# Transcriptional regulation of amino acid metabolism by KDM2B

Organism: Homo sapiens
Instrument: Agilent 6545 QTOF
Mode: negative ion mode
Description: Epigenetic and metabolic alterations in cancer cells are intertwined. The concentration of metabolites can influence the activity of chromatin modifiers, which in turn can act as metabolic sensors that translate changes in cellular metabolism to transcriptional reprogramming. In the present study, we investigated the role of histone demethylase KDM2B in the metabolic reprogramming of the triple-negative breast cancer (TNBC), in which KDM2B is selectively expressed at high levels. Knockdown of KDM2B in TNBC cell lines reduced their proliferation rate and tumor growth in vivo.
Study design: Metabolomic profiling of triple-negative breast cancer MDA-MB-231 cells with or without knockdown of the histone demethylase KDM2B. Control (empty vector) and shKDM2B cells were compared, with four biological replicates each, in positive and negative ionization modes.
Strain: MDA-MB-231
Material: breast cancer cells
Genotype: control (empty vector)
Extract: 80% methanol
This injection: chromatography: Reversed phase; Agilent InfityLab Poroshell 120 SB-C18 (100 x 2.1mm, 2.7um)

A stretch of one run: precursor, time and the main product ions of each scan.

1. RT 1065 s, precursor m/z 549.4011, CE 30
     peak_mz        Abund
=========================
     503.395          100
     504.403           15
     108.994            9
     340.982            7
     343.058            6
     332.669            6
     236.121            5

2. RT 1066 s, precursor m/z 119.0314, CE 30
     peak_mz        Abund
=========================
      70.204          100
      97.723           46
     111.558           28
      57.877           24
      69.855           23

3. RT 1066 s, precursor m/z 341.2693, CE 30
     peak_mz        Abund
=========================
     341.269          100
     279.268           42
     323.257           35
     236.994           21
     267.270           16
     216.988           15
     254.987            7
     280.271            6
     257.000            6
     324.262            5

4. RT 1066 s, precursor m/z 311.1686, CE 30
     peak_mz        Abund
=========================
     311.170          100
     183.009            1

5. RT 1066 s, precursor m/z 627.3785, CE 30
     peak_mz        Abund
=========================
     168.962          100
     581.376            9
     169.962            5
     186.973            5
     549.352            4
     563.366            3
     523.302            2
     154.946            2

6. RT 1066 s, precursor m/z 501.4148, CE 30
     peak_mz        Abund
=========================
     337.010          100
     316.999           95
     296.997           76
     398.849           70
     440.987           68
     247.306           59

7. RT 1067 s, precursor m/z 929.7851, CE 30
     peak_mz        Abund
=========================
     883.776          100
     884.773           42
     489.380           19
     490.377            3
     471.368            2

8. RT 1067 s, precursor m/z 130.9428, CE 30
     peak_mz        Abund
=========================
     115.920          100
     116.919           15
     109.140            6

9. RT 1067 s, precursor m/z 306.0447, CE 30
     peak_mz        Abund
=========================
     175.020          100
     288.034           81
     174.023           76
     266.983           48
     234.185           39
     264.989           28
     289.029           20
     287.036           20
     244.984           16
     131.013           15

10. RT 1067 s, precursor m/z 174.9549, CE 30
     peak_mz        Abund
=========================
     146.960          100
     174.955           17
     160.976           11
     116.927           10
     118.965            8
     154.992            7
      99.925            6
     115.920            5
     111.004            3
     130.016            3

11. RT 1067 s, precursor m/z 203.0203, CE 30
     peak_mz        Abund
=========================
     158.011          100
     157.014           29
     130.016           16
     129.020            4
     182.986            3
     142.923            2

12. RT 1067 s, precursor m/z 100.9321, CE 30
     peak_mz        Abund
=========================
     100.931          100
      69.910           77
      51.937           14
      54.894           14

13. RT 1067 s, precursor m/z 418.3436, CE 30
     peak_mz        Abund
=========================
     149.026          100
     255.006           31
     378.982           30
     275.010           28
     294.978           25
      72.886           24
     346.250           24
      66.984           22
     104.956           21

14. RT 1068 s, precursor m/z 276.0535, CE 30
     peak_mz        Abund
=========================
     131.013          100
     130.016           67
     234.185           50
     145.027           44
     144.032           37
     192.988           30
     232.045           29
      69.915           14
     233.044           13
     258.042            8

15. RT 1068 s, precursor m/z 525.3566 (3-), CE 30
     peak_mz        Abund
=========================
     457.372          100
     444.993           97
     484.995           92
     504.994           91
     145.607           79
     528.979           76
     464.990           75
     301.013           75
     550.649           73
     129.165           67

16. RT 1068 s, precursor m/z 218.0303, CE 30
     peak_mz        Abund
=========================
     218.032          100
     172.026           14
     173.023           13
      87.005            6
     145.027            4
     144.032            3
      86.009            3
     200.020            2
     198.999            2
     115.920            2

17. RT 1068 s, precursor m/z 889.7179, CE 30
     peak_mz        Abund
=========================
     431.303          100
     432.307           15
     843.723            2

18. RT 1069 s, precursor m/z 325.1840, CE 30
     peak_mz        Abund
=========================
     325.184          100
     304.982            1
     264.989            1
     183.012            1
     244.984            1

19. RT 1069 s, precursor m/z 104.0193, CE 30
     peak_mz        Abund
=========================
      53.229          100

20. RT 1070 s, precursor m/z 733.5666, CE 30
     peak_mz        Abund
=========================
     275.149          100
     629.484           88
     630.490           22
     471.370           17
     433.262           16
     276.151           12
     687.566            6
     434.266            3
     242.175            2
     472.371            2

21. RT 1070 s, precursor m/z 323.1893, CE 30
     peak_mz        Abund
=========================
     323.191          100
     282.980            7
      96.958            6
     198.998            5
     219.006            4
     234.185            2
     192.990            2
     216.988            2
      78.958            2
     255.234            2

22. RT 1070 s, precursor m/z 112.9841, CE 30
     peak_mz        Abund
=========================
      68.994          100
     112.984            6
      52.893            3
      87.909            2

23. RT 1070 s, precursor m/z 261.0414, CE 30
     peak_mz        Abund
=========================
     130.016          100
     131.013           56
     218.031           24
     129.020           23
     217.033           17
     243.031           11
     261.040           10
     244.027            9
      90.932            6
     146.923            4

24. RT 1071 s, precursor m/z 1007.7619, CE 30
     peak_mz        Abund
=========================
     549.352          100
     550.355           19
     961.749            2

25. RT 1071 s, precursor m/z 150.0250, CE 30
     peak_mz        Abund
=========================
     105.016          100
     104.020           59
     131.013           17
      92.927           13
     130.016           12
      78.999            6
      94.925            6
      58.993            6
     136.016            5
      91.920            4

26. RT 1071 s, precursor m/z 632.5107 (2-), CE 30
     peak_mz        Abund
=========================
     587.422          100
     586.410           72
     989.729           69
     499.041           64
     292.405           63
     125.269           62
     148.011           56
     153.641           55

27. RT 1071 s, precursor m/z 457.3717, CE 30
     peak_mz        Abund
=========================
     457.372          100
     385.317           56
     331.269           19
     313.258           18
     367.307           10
     295.248            8
     386.316            8
     314.260            2
     332.272            2
     131.016            1

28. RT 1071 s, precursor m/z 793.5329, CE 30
     peak_mz        Abund
=========================
     747.537          100
     748.531           25
     544.487            5
     553.084            4
     377.350            4
     423.699            4
     286.166            4
     170.999            4

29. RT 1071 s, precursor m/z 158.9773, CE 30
     peak_mz        Abund
=========================
     130.983          100
     130.016           41
     116.928           39
     114.988           28
     102.987           24
     131.984           12
     141.927           11
      86.992            7
      92.994            7
      99.925            6

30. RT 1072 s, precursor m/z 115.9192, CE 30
     peak_mz        Abund
=========================
     115.920          100
      99.925           46
      70.645            4
      84.724            1
      73.216            1
